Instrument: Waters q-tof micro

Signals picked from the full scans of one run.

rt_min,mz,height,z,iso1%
4.38,814.550,4.8e3,1,70
4.38,713.495,1.5e3,-,-
4.38,719.530,4.0e3,-,-
4.38,655.562,1.9e3,1,36
4.38,930.609,1.7e3,-,-
4.38,730.580,1.0e4,-,-
4.38,738.513,9.3e3,1,38
4.38,769.592,8.3e3,-,-
4.38,830.567,5.8e3,1,52
4.38,823.535,1.6e3,-,-
4.39,839.564,6.1e3,-,-
4.39,653.551,5.3e3,1,41
4.39,756.589,3.0e3,-,-
4.39,706.525,2.8e3,-,-
4.39,913.577,2.3e3,1,65
4.39,863.626,1.9e3,-,-
4.39,729.589,8.6e3,-,-
4.39,737.535,2.1e3,-,-
4.39,745.577,2.0e3,-,-
4.39,816.555,1.7e3,-,-
4.39,756.546,1.6e3,-,-
4.40,731.585,4.0e3,-,-
4.40,763.535,3.8e3,-,-
4.40,906.610,1.1e4,1,52
4.40,911.565,2.6e3,1,47
4.40,864.637,2.2e3,1,61
4.40,769.576,9.3e3,-,-
4.40,512.505,4.0e3,1,40
4.40,518.493,3.7e3,1,39
4.41,706.021,4.2e3,-,-
4.41,633.525,2.5e3,1,34
4.41,364.262,1.1e4,1,22
4.41,752.533,2.6e3,-,-
4.41,786.481,2.5e3,-,-
4.41,508.284,8.5e3,1,32
4.41,385.274,6.4e3,1,28
4.42,837.610,4.3e3,-,-
4.42,390.278,1.8e3,-,-
4.42,857.581,1.5e3,-,-
4.42,796.521,5.1e3,1,54
4.43,701.569,1.4e3,1,46
4.43,786.503,2.3e3,-,-
4.43,736.556,2.1e3,-,-
4.43,821.624,1.5e3,-,-
4.43,842.571,6.7e3,1,44
4.43,805.560,5.5e3,-,-
4.43,783.591,1.4e3,-,-
4.44,682.554,2.1e3,-,-
4.44,901.576,1.6e3,-,-
4.44,814.573,8.8e3,1,44
4.44,784.739,2.9e3,-,-
4.44,784.844,2.8e3,-,-
4.44,856.583,2.7e3,-,-
4.44,831.566,1.7e3,-,-
4.44,915.596,1.5e3,-,-
4.45,718.530,1.2e4,-,-
4.45,784.872,9.4e3,-,-
4.45,724.532,5.8e3,-,-
4.45,591.537,4.5e3,1,42
4.45,822.534,3.8e3,1,60
4.45,785.040,2.6e3,1,26
4.45,712.522,2.0e3,-,-
4.45,785.513,1.7e3,-,-
4.45,617.551,1.5e3,-,-
4.45,755.543,3.9e3,-,-
4.45,641.552,2.7e3,-,-
4.45,765.521,1.4e3,-,-
4.45,851.570,1.4e3,1,59
4.45,763.539,3.5e3,-,-
4.45,655.562,2.9e3,1,57
4.46,692.521,7.1e3,-,-
4.46,932.632,1.5e3,-,-
4.46,788.596,6.5e3,-,-
4.46,672.496,2.3e3,1,56
4.46,800.537,1.6e3,-,-
4.46,805.537,1.6e3,-,-
4.46,848.550,2.8e3,1,53
4.46,550.490,2.1e3,-,-
4.46,672.490,1.9e3,-,-
4.47,738.512,6.8e3,1,45
4.47,577.515,2.2e3,-,-
4.47,613.555,2.2e3,1,52
4.47,724.519,2.2e3,-,-
4.47,712.484,1.5e3,-,-
4.47,731.606,3.1e3,-,-
4.47,758.495,2.5e3,-,-
4.47,712.498,2.1e3,-,-
4.47,720.796,1.4e3,-,-
4.48,739.506,1.8e3,-,-
4.48,800.569,1.7e3,-,-
4.48,844.585,2.0e3,1,64
4.48,762.591,1.4e3,-,-
4.48,783.563,1.4e3,-,-
4.48,815.551,1.4e3,-,-
4.48,801.559,1.4e3,-,-
4.48,603.530,3.6e3,-,-
4.48,736.529,2.5e3,-,-
4.49,770.561,7.0e3,-,-
4.49,601.520,9.1e3,1,43
4.49,698.512,5.2e3,1,42
4.49,837.541,2.4e3,-,-
4.49,764.524,7.4e3,1,49
4.49,745.542,3.9e3,-,-
4.51,747.010,8.4e3,-,-
4.51,506.493,7.6e3,-,-
4.51,704.561,5.8e3,-,-
4.51,784.510,4.6e3,1,44
4.51,762.572,1.9e3,-,-
4.51,592.552,1.5e3,-,-
4.51,728.519,1.5e3,1,64
4.52,625.519,7.8e3,1,42
4.52,789.538,5.4e3,-,-
4.52,730.571,3.3e3,-,-
4.52,703.575,2.8e3,-,-
4.52,756.593,3.7e3,1,41
4.52,782.561,2.7e3,-,-
4.52,591.536,6.3e3,1,42
4.52,810.521,2.7e3,1,61
4.52,726.544,2.5e3,-,-
4.52,609.523,1.8e3,1,44
4.52,738.512,1.8e3,-,-
4.52,862.549,1.5e3,1,84
4.53,754.540,1.1e4,1,51
4.53,805.598,3.4e3,-,-
4.53,736.581,2.1e3,-,-
4.53,626.543,1.8e3,-,-
4.53,772.843,1.5e3,-,-
4.53,830.629,1.7e3,1,52
4.53,730.520,3.1e3,1,44
4.53,749.520,2.3e3,-,-
4.54,804.594,6.9e3,-,-
4.54,806.604,5.9e3,-,-
4.54,764.523,3.6e3,-,-
4.54,722.569,4.3e3,-,-
4.54,842.606,3.1e3,1,47
4.54,807.640,1.9e3,-,-
4.54,937.582,2.0e3,-,-
4.55,768.870,8.1e3,-,-
4.55,807.557,4.1e3,-,-
4.55,769.039,2.2e3,-,-
4.55,932.625,8.1e3,1,54
4.55,757.549,2.1e3,-,-
4.55,804.576,1.8e3,-,-
4.55,617.553,1.6e3,-,-
4.56,806.560,1.0e4,-,-
4.56,808.568,4.2e3,-,-
4.56,782.604,2.1e3,1,42
4.56,730.584,1.6e3,-,-
4.56,814.559,4.4e3,-,-
4.56,762.582,2.4e3,-,-
4.56,831.692,2.0e3,1,53
4.56,815.546,1.6e3,-,-
4.57,756.538,5.4e3,1,50
4.57,538.520,3.5e3,1,31
4.57,831.703,2.0e3,1,53
4.57,809.586,2.0e3,-,-
4.57,731.606,3.3e3,-,-
4.57,718.857,2.7e3,-,-
4.57,756.516,2.1e3,-,-
4.57,900.575,1.4e3,1,64
4.57,844.592,3.8e3,1,65
4.57,718.824,2.3e3,-,-
4.57,883.610,1.9e3,-,-
4.57,810.865,1.6e3,-,-
4.57,719.011,1.4e3,-,-
4.58,848.564,4.6e3,-,-
4.58,863.631,2.9e3,-,-
4.58,814.532,2.6e3,-,-
4.58,738.546,2.2e3,1,46
4.58,788.610,1.7e3,-,-
4.58,872.559,2.9e3,1,59
4.58,815.573,1.5e3,-,-
4.58,522.596,1.5e3,-,-
4.58,540.539,7.8e3,1,36
4.58,911.566,3.5e3,1,63
4.58,859.594,3.2e3,-,-
4.58,808.578,2.7e3,-,-
4.58,764.574,1.7e3,1,72
4.59,906.610,1.1e4,1,54
4.59,540.536,5.6e3,1,50
4.59,814.546,3.1e3,-,-
4.59,635.535,1.4e3,-,-
4.60,716.526,9.9e3,-,-
4.60,788.534,4.4e3,-,-
4.60,627.535,4.1e3,-,-
4.60,801.607,2.4e3,-,-
4.60,798.530,1.7e3,-,-
4.60,915.584,1.4e3,-,-
4.60,875.639,1.4e3,-,-
4.60,818.597,1.1e4,1,58
4.60,772.516,1.0e4,1,50
4.60,510.298,8.5e3,1,39
4.60,387.291,5.5e3,1,35
4.60,705.601,1.7e3,-,-
4.60,789.523,1.6e3,-,-
4.60,731.589,1.4e3,-,-
4.61,874.640,2.2e3,-,-
4.62,724.799,3.8e3,-,-
4.62,838.546,2.6e3,-,-
4.62,703.581,2.6e3,-,-
